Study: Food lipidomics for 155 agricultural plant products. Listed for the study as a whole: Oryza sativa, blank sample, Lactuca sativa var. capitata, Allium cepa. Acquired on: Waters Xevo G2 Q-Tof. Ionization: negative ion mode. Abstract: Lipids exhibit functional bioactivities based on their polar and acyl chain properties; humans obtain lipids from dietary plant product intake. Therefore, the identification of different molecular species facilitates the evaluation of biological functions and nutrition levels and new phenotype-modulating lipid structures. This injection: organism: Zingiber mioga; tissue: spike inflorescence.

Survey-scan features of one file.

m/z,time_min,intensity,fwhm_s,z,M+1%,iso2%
767.4903,3.34,3.8e2,2,-,-,-
873.5062,3.34,2.9e2,2,-,-,-
730.5005,3.35,1.0e3,7,-,-,-
255.8246,3.35,4.1e2,3,-,-,-
658.4582,3.35,3.8e2,2,-,-,-
832.4449,3.35,3.5e2,3,-,-,-
744.4878,3.35,3.3e2,1,-,-,-
695.4677,3.35,5.8e2,6,1,36,-
144.8844,3.35,5.8e2,3,-,-,-
685.4703,3.35,4.6e2,5,-,-,-
669.4637,3.35,3.7e2,3,-,-,-
912.5783,3.35,3.2e2,5,-,-,-
730.5158,3.36,9.8e2,7,-,-,-
711.5094,3.37,8.4e2,7,1,64,-
777.5041,3.37,5.0e2,4,-,-,-
681.4344,3.37,3.0e2,4,-,-,-
718.5022,3.37,2.9e2,3,-,-,-
651.4445,3.39,8.8e2,4,-,-,-
817.4953,3.39,8.4e2,7,-,-,-
1187.8490,3.39,7.1e2,3,-,-,-
792.5308,3.39,5.8e2,6,-,-,-
660.4490,3.39,4.6e2,6,-,-,-
815.5236,3.40,3.8e2,5,-,-,-
322.7180,3.40,3.6e2,9,-,-,-
662.4402,3.40,3.1e2,5,-,-,-
730.5074,3.42,7.3e2,8,-,-,-
609.4179,3.42,5.2e2,5,-,-,-
159.9752,3.42,2.8e2,11,-,-,-
616.4392,3.44,1.1e3,10,-,-,-
333.2051,3.44,4.7e2,9,-,-,-
610.4293,3.44,3.5e2,6,-,-,-
101.9351,3.45,3.1e2,7,-,-,-
671.4714,3.46,5.8e2,6,-,-,-
806.4905,3.46,5.2e2,5,-,-,-
915.6342,3.46,4.5e2,6,-,-,-
195.8137,3.47,4.5e2,4,-,-,-
818.5679,3.47,4.3e2,6,-,-,-
617.4249,3.47,4.2e2,16,-,-,-
690.4741,3.47,3.6e2,8,-,-,-
786.5566,3.47,2.8e2,3,-,-,-
